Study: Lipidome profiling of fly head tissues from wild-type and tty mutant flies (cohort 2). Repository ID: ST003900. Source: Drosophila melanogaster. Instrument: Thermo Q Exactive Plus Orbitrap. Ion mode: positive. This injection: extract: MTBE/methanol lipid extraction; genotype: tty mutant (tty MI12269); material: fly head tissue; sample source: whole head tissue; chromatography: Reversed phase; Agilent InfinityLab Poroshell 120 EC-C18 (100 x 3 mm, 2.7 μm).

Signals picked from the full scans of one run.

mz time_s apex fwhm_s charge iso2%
483.234 545 2.1e5 4 - -
791.523 545 2.0e5 11 - -
859.580 545 1.9e5 15 - -
460.279 545 1.9e5 9 - -
836.050 545 1.6e5 4 - -
360.310 545 1.3e5 10 - -
325.177 546 3.5e5 15 1 -
311.294 546 2.2e5 11 - -
519.281 546 1.8e5 4 - -
561.285 546 1.7e5 8 - -
789.481 546 1.4e5 4 - -
625.327 546 7.7e5 11 - -
971.608 546 4.4e5 6 - -
1015.571 546 2.5e5 6 - -
621.314 546 2.2e5 7 - -
340.196 546 1.9e5 13 - -
1041.629 546 1.8e5 12 - -
783.019 546 1.8e5 18 - -
1023.637 546 1.7e5 6 1 -
561.296 546 1.7e5 7 - -
546.334 546 1.7e5 18 - -
519.962 546 1.6e5 13 - -
458.347 546 1.5e5 8 - -
394.306 546 1.4e5 8 - -
388.341 546 1.3e5 10 - -
318.263 547 1.3e6 13 - -
801.987 547 9.4e5 6 2 -
1050.655 547 6.4e5 6 2 -
487.296 547 6.3e5 23 - -
515.355 547 5.6e5 2 - -
602.329 547 4.5e5 11 1 -
1036.640 547 4.1e5 5 - -
550.303 547 3.3e5 8 2 -
747.998 547 3.2e5 7 - -
580.391 547 2.8e5 15 - -
619.310 547 2.7e5 9 - -
769.509 547 2.7e5 14 - -
815.554 547 2.5e5 11 - -
774.556 547 2.5e5 10 1 -
760.504 547 2.5e5 8 - -
775.480 547 2.3e5 7 - -
627.298 547 2.1e5 10 - -
792.024 547 2.1e5 18 2 -
700.309 547 2.0e5 8 - -
675.521 547 1.9e5 16 - -
520.716 547 1.8e5 14 - -
607.443 547 1.7e5 7 - -
702.535 547 1.5e5 12 - -
919.673 547 1.5e5 6 - -
663.289 547 1.4e5 18 - -
374.326 547 5.9e5 15 1 -
462.258 547 4.4e5 8 - -
539.312 547 4.3e5 6 2 -
505.282 547 2.5e5 5 2 -
422.310 547 2.2e5 10 - -
327.250 547 2.0e5 8 - -
1038.148 547 1.7e5 6 - -
788.979 547 1.5e5 5 - -
322.295 547 1.4e5 15 - -
336.310 547 1.4e5 13 - -
503.282 547 1.4e5 5 - -
618.307 548 8.9e5 9 - -
545.329 548 8.0e5 14 - -
579.387 548 6.6e5 15 - -
1052.158 548 3.8e5 4 - -
428.277 548 3.2e5 16 1 -
738.491 548 2.7e5 15 2 -
488.299 548 2.6e5 17 - -
578.392 548 2.5e5 7 - -
771.528 548 2.3e5 13 - -
640.288 548 1.9e5 7 - -
731.454 548 1.9e5 6 - -
634.279 548 1.8e5 5 - -
468.389 549 6.1e5 15 1 -
588.417 549 4.5e5 23 1 -
319.267 549 3.2e5 12 - -
542.823 549 2.8e5 12 - -
433.285 549 2.1e5 12 - -
782.313 549 1.7e5 7 - -
625.314 549 1.6e5 11 - -
405.222 549 1.5e5 9 - -
351.001 549 1.5e5 15 - -
706.327 549 3.5e5 9 - -
510.282 549 2.2e5 19 - -
560.293 550 5.3e5 15 - -
312.222 550 4.0e5 17 - -
532.288 550 2.6e5 8 - -
902.535 550 1.8e5 10 - -
508.347 550 1.7e5 5 - -
411.303 550 8.8e5 15 1 -
770.525 550 4.3e5 13 - -
747.496 550 3.5e5 8 - -
780.961 550 2.5e5 9 2 -
788.946 550 1.9e5 8 2 -
471.329 551 4.9e5 6 - -
1041.128 551 2.7e5 9 - -
369.124 551 2.5e5 10 - -
725.985 551 2.4e5 13 - -
535.358 551 2.1e5 14 - -
804.530 551 1.9e5 4 - -
